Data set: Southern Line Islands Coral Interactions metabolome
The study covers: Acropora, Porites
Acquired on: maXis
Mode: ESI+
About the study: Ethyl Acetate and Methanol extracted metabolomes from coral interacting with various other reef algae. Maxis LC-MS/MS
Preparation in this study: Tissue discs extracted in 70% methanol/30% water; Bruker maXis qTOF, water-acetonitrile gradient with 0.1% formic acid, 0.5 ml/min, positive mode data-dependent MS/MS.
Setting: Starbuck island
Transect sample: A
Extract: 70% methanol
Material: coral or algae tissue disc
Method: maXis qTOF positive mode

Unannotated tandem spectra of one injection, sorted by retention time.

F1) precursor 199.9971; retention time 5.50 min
strong (>30%): 95.062 125.001 138.965 139.948 145.094 156.971 158.969 159.977 174.976 175.972

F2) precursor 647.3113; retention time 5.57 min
strong (>30%): 262.250 350.039 368.050
medium (5-30%): 263.255 264.259 280.258 351.042 369.056 370.051 437.196

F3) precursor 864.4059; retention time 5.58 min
strong (>30%): 262.254 263.248 277.276 280.261 281.263 298.274 320.259 321.169 453.168 702.350

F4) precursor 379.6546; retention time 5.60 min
strong (>30%): 95.083 111.080 162.071 245.045 262.246 267.115 276.127 301.120 303.772 332.053

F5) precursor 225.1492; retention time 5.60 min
strong (>30%): 91.057 121.027 123.076 128.921 150.952 156.971 157.005 157.097 178.976 211.070

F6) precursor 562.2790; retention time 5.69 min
strong (>30%): 283.018
medium (5-30%): 135.075 262.251 265.007 284.023 284.055 302.248 396.960 467.303 541.999

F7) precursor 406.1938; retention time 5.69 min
strong (>30%): 121.104 205.129 219.096 265.274 275.129 318.109 338.098 345.872 350.043 357.164

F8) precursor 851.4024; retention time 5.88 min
strong (>30%): 437.193
medium (5-30%): 155.051 319.150 438.192 439.192 443.212 636.004 650.776 696.399 704.940

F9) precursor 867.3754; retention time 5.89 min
strong (>30%): 453.166 454.170
medium (5-30%): 283.180 397.896 438.196 441.726 451.256 455.153 613.306 741.973

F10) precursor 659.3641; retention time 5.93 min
strong (>30%): 127.037 129.056 145.056 163.153 333.242 350.180 437.189 438.265 439.194 450.867

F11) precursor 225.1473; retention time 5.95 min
strong (>30%): 99.021 118.040 126.971 138.960 150.957 154.922 159.949 163.152 171.029 198.897

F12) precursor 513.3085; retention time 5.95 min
strong (>30%): 104.107 105.067 107.084 161.130 173.134 175.143 229.192 243.214 257.188 259.204

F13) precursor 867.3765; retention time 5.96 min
strong (>30%): 453.168
medium (5-30%): 237.219 437.195 438.195 440.224 454.172 454.288 455.181 656.801 723.000

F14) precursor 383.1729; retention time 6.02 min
strong (>30%): 147.029 156.039 237.065 261.026 293.053 302.147 335.155 381.210 381.260 383.173

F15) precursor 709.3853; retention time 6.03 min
strong (>30%): 280.262 437.193
medium (5-30%): 161.138 223.765 281.265 359.165 385.268 386.271 438.189 473.727

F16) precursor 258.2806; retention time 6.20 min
strong (>30%): 96.082 116.970 117.071 127.999 186.086 188.986 198.914 199.077 214.135 241.123

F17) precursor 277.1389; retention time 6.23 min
strong (>30%): 112.993 119.017 131.002 137.056 182.999 193.110 201.005 203.023 227.018 234.954

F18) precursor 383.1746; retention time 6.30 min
strong (>30%): 156.034 221.120 228.056 302.146 383.172
medium (5-30%): 147.029 158.996 219.051 237.060 311.062

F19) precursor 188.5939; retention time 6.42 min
strong (>30%): 100.961 131.079 138.068 148.063 148.104 156.082 163.086 165.029 168.039 177.085

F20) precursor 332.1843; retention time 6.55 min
strong (>30%): 123.083 140.047 144.084 152.015 177.029 187.119 233.088 272.156 291.116 296.332

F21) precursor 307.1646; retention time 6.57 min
strong (>30%): 93.072 140.075 178.936 184.072 237.041 240.032 273.010 278.922 282.012 296.181

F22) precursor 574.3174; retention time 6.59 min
strong (>30%): 184.070 313.276 389.302 390.302
medium (5-30%): 135.121 149.130 239.239 314.281 353.257 408.306

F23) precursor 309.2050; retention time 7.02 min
strong (>30%): 107.049 121.062 131.045 136.930 137.058 154.940 163.114 184.076 210.969 233.099

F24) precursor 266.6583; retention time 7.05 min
strong (>30%): 104.107 118.920 121.016 124.998 135.943 155.071 184.073 207.998 218.099 259.007

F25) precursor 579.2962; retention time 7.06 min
strong (>30%): 301.140
medium (5-30%): 104.107 245.078 270.314 302.144 303.143

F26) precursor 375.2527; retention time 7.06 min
strong (>30%): 117.075 375.251
medium (5-30%): 100.107 133.104 253.086 331.166 337.223 348.244 350.272 350.883

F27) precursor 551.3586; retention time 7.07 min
strong (>30%): 270.313 271.317 551.353
medium (5-30%): 207.996 272.315 277.180 301.143 341.301 461.265 462.273

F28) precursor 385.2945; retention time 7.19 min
strong (>30%): 118.923 125.063 136.932 153.059 199.074 217.987 282.318 291.084 303.182 312.759

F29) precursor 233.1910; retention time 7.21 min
strong (>30%): 131.006 133.067 137.096 157.092 159.137 161.096 171.029 193.098 217.153 233.189

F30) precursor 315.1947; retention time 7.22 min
strong (>30%): 105.111 112.077 118.918 136.929 141.042 157.975 177.154 214.999 232.015 247.034

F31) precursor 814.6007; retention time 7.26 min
strong (>30%): 349.275
medium (5-30%): 350.279 448.275 451.304 466.328 467.333 488.308
weak (<5%): 351.278 445.263 510.298

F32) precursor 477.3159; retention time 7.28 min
strong (>30%): 191.035 205.126 281.180 294.177 302.985 333.127 333.247 474.348 475.307 475.318

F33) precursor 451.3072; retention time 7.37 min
strong (>30%): 137.141 147.042 184.069 233.065 278.085 333.199 400.280 415.283 416.290 433.291

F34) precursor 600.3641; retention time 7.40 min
strong (>30%): 473.297 474.299 532.373
medium (5-30%): 104.105 451.262 452.250 475.310 533.371 534.376 598.367

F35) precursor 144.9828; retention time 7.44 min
strong (>30%): 91.076 102.044 103.955 115.055 131.960
medium (5-30%): 132.890 133.959

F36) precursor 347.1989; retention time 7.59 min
strong (>30%): 115.017 121.103 123.108 133.067 133.101 149.034 157.100 188.923 219.171 222.095

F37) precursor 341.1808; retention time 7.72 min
strong (>30%): 131.003 263.094 341.178
medium (5-30%): 149.024 149.997 172.977 183.038 184.052 186.042 241.068

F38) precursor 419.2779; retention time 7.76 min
strong (>30%): 153.055 207.126 218.166 317.178 331.201 335.199 348.333 355.224 400.284 419.281

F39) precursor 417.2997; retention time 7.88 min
strong (>30%): 91.055 142.945 151.174 158.107 197.124 262.162 283.053 293.137 313.201 314.064

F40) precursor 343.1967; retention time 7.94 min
strong (>30%): 343.193
medium (5-30%): 107.082 149.057 150.099 166.030 183.029 190.114 193.053 238.087 241.128

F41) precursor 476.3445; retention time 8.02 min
strong (>30%): 343.193 344.197 361.206
medium (5-30%): 107.106 305.247 362.203 461.318 473.330 473.359 476.340

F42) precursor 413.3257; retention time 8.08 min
strong (>30%): 413.322
medium (5-30%): 59.000 153.053 155.105 171.066 241.190 279.138 327.207 369.209
weak (<5%): 102.056

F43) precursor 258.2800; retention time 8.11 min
strong (>30%): 117.068 127.074 129.068 149.133 161.130 188.977 190.021 223.119 227.028 239.173

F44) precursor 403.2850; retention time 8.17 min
strong (>30%): 153.054 176.101 363.288 369.208 370.208 385.272 386.276 401.304
medium (5-30%): 239.099 267.135

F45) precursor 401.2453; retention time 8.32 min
strong (>30%): 112.115 151.071 153.057 216.055 291.142 297.216 299.221 318.171 329.168 399.306

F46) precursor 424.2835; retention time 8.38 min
strong (>30%): 125.991 156.011 167.103 176.107 184.076 222.117 260.203 296.196 313.200 331.218

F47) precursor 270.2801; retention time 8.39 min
strong (>30%): 107.084 109.096 136.930 136.957 137.092 153.028 172.959 192.960 193.074 212.005

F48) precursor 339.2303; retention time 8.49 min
strong (>30%): 97.065 121.095 133.018 134.095 181.096 251.123 295.192 313.201 324.321 331.215

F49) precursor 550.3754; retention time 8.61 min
strong (>30%): 215.088 259.129 304.153 322.165 362.290 423.220 547.369
medium (5-30%): 268.125 301.183 547.311

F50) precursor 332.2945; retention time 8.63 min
strong (>30%): 89.070 95.087 108.082 113.054 122.096 177.034 190.161 230.136 233.126 297.175

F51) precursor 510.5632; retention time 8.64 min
strong (>30%): 510.559
medium (5-30%): 109.061 114.134 151.151 157.091 184.069 235.130 254.292 282.314 311.181

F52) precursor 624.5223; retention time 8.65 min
strong (>30%): 624.518
medium (5-30%): 123.117 207.169 253.120 283.190 421.259 621.371 621.905 622.403 622.437

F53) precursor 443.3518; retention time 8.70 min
strong (>30%): 441.353 443.350
medium (5-30%): 162.946 167.028 209.090 261.225 295.051 333.302 356.201 385.260

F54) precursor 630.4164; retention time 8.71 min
strong (>30%): 159.117 293.031 320.284 332.292 347.131 349.207 517.276 519.271 568.422 569.412

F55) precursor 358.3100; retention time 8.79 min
strong (>30%): 101.055 123.045 147.117 149.130 191.111 231.091 312.210 314.186 327.239 343.181

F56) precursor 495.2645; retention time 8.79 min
strong (>30%): 495.263
medium (5-30%): 129.036 139.080 151.037 173.086 221.113 238.259 256.275 371.235 493.340

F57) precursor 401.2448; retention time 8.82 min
strong (>30%): 101.059 114.107 135.028 153.136 155.113 169.088 194.192 207.135 314.208 398.329

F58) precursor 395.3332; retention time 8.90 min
strong (>30%): 97.067 155.014 157.099 180.978 184.830 215.134 239.181 268.190 329.255 393.208

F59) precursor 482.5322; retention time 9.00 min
strong (>30%): 482.530
medium (5-30%): 142.030 179.069 184.067 221.075 223.091 254.287 258.278 464.514 465.522

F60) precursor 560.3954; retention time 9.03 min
strong (>30%): 179.069 197.081 448.268 503.328 558.374 560.391
medium (5-30%): 236.127 446.251 451.230 557.430

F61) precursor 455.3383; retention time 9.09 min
strong (>30%): 153.054
medium (5-30%): 107.085 125.059 154.055 155.001 156.965 171.066
weak (<5%): 107.050 135.042 453.317

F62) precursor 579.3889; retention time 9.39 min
strong (>30%): 577.369 579.381
medium (5-30%): 275.157 284.299 295.160 465.245 466.247 467.260 487.459 506.861

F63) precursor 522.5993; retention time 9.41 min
strong (>30%): 522.597
medium (5-30%): 252.882 270.310 519.361
weak (<5%): 247.055 253.146 280.996 284.287 335.274 502.419

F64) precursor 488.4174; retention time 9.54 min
strong (>30%): 485.391 485.539 488.413
medium (5-30%): 123.125 138.056 197.988 244.910 423.223 429.367 486.401

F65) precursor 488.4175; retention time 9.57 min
strong (>30%): 488.412
medium (5-30%): 129.086 146.100 228.096 305.161 423.216 473.362 485.401 486.350 486.412

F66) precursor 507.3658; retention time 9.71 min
strong (>30%): 254.283 282.314 492.554 505.335 507.363
medium (5-30%): 80.971 258.275 395.242 504.535 505.386

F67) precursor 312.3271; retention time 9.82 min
strong (>30%): 96.077 98.095 102.088 141.087 150.092 174.990 178.087 203.865 228.234 235.130

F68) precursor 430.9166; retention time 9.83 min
strong (>30%): 151.030 158.963 226.949 370.304 429.259
medium (5-30%): 90.972 203.110 421.100 428.245 429.222

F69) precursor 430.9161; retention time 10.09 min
strong (>30%): 90.978 158.965 209.119 226.950 235.084 237.112 355.154 373.225 428.357 429.333

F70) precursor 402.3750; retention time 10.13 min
strong (>30%): 150.092 402.375
medium (5-30%): 105.073 120.086 132.081 133.087 151.095 254.029 331.207 343.190

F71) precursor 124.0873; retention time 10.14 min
strong (>30%): 106.064 107.077 108.079 120.082 121.080 122.092

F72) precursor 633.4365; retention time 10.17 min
strong (>30%): 226.950 633.434
medium (5-30%): 158.962 216.918 494.556 521.302 523.318 630.373 631.438 631.556

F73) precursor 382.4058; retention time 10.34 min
strong (>30%): 158.154 382.405
medium (5-30%): 130.122 140.141 159.159 316.204
weak (<5%): 66.926 132.068 221.876 315.211

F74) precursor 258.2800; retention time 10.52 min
strong (>30%): 119.086 123.083 148.108 159.088 163.072 178.985 180.985 201.134 216.144 256.200

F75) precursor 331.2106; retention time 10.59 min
strong (>30%): 331.207
medium (5-30%): 121.101 202.124 240.269 252.772 259.147 269.146 273.141 295.095 329.240

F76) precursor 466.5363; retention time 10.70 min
strong (>30%): 466.534
medium (5-30%): 206.971 265.173 304.962 320.241 411.245 428.134 463.300 464.206 464.299

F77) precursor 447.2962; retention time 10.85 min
strong (>30%): 447.290
medium (5-30%): 109.102 304.328 327.158 365.130 381.271 387.294 445.283 445.320 445.362

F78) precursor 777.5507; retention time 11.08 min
strong (>30%): 522.596 775.529 777.545
medium (5-30%): 226.951 267.084 285.094 336.139 523.601 524.611 715.513

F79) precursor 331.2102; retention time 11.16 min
strong (>30%): 331.209
medium (5-30%): 105.066 111.013 125.097 127.072 141.047 167.148 168.093 183.061 215.094

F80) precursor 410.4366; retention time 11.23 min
strong (>30%): 158.154 410.435
medium (5-30%): 140.077 147.112 151.120 163.152 167.147 205.083 254.252 408.257

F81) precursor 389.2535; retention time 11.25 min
strong (>30%): 389.249
medium (5-30%): 181.093 191.185 251.125 276.162 326.331 327.249 346.247 364.344 387.231

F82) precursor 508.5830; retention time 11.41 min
strong (>30%): 508.579
medium (5-30%): 124.115 506.333
weak (<5%): 146.116 153.052 191.178 223.094 284.287 505.323 506.536

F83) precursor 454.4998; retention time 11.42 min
strong (>30%): 454.498
medium (5-30%): 226.250 230.250 254.286 255.286 258.279 436.486 437.493
weak (<5%): 163.007 256.284

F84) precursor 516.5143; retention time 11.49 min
strong (>30%): 139.075 139.120 189.095 247.058 275.162 313.196 336.262 349.244 514.440 514.534

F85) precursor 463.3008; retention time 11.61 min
strong (>30%): 461.298 463.301
medium (5-30%): 215.082 226.947 249.178 389.260 393.201 461.269 461.283 461.396

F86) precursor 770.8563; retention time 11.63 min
strong (>30%): 226.952 362.925 430.912
medium (5-30%): 108.081 158.964 228.953 345.119 703.501 767.626 768.525

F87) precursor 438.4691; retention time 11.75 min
strong (>30%): 438.466
medium (5-30%): 121.003 123.081 189.084 263.153 297.292 357.149 371.172 373.249 436.263

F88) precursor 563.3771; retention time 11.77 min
strong (>30%): 226.951 563.376
medium (5-30%): 158.964 282.317 283.318 284.294 457.399 560.441 561.337 561.351

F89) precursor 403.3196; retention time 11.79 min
strong (>30%): 162.078 186.126 197.977 233.107 255.151 307.150 345.183 347.257 387.192 401.290

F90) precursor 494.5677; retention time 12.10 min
strong (>30%): 494.560
medium (5-30%): 158.962 226.950
weak (<5%): 219.177 254.282 270.303 352.100 404.321 491.327 492.277

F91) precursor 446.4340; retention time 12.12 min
strong (>30%): 106.959 121.064 133.103 159.964 163.070 191.065 235.131 291.159 338.342 446.432

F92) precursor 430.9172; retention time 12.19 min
strong (>30%): 158.963 226.949 429.223 429.254
medium (5-30%): 122.094 249.102 259.151 305.943 331.219 359.227

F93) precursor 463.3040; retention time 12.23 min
strong (>30%): 461.272 461.322 461.354 463.301
medium (5-30%): 137.010 195.075 373.378 375.251 389.235 399.363

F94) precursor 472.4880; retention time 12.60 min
strong (>30%): 172.115 472.487
medium (5-30%): 116.052 121.064 173.120 207.066 223.089 226.955 429.274 441.210

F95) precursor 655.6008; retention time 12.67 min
strong (>30%): 226.948 288.324 362.929 363.197 451.259 543.494 653.575 655.597
medium (5-30%): 319.195 452.271

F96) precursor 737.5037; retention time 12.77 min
strong (>30%): 158.966 226.951 430.915 735.477 737.501
medium (5-30%): 321.283 566.893 733.506 735.463 735.607

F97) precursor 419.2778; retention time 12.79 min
strong (>30%): 419.274
medium (5-30%): 153.142 191.782 235.137 316.273 319.189 357.184 401.307 417.257 417.298

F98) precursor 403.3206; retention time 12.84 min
strong (>30%): 191.031 193.083 203.026 273.173 273.199 317.195 317.222 331.208 335.243 403.323

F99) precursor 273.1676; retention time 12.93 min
strong (>30%): 95.085 106.065 106.086 173.098 182.096 185.111 191.061 230.068 254.070 273.165

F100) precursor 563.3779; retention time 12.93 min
strong (>30%): 158.961 226.950 563.376
medium (5-30%): 227.952 235.126 284.290 359.214 561.323 561.372 561.440

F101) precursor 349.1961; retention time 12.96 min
strong (>30%): 123.081 145.106 149.116 153.087 174.118 176.151 177.087 193.082 277.113 347.207

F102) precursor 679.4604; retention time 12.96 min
strong (>30%): 226.950 286.313 607.392 663.460 677.445 679.470
medium (5-30%): 153.171 495.272 551.344 552.339

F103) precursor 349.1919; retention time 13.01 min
strong (>30%): 113.090 121.104 135.083 258.181 263.155 291.160 331.194 347.206 347.229
medium (5-30%): 288.125

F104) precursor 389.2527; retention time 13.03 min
strong (>30%): 389.254
medium (5-30%): 95.084 191.069 208.143 291.122 315.196 331.182 331.266 341.199 387.233

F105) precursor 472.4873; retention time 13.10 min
strong (>30%): 472.488
medium (5-30%): 116.054 172.118 269.072 309.208 315.180 387.321 388.346 416.264 430.355

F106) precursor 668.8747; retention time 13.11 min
strong (>30%): 164.122 226.952 362.935 404.330 413.236 430.920 666.384
medium (5-30%): 163.112 174.941 634.946

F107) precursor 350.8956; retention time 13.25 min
strong (>30%): 106.129 179.127 191.103 204.969 214.921 232.936 237.133 252.146 261.080 349.194

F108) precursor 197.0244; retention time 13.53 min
strong (>30%): 98.951 115.923 116.928 116.974 120.957 132.908 138.951 156.973 157.964 158.969

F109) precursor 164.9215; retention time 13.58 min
strong (>30%): 87.937 95.056 108.957 120.017 124.974 138.934 145.956 152.956
medium (5-30%): 103.053 133.961

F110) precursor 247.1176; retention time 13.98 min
strong (>30%): 105.006 126.960 135.052 157.104 160.899 167.907 200.948
medium (5-30%): 177.906 178.908 195.910
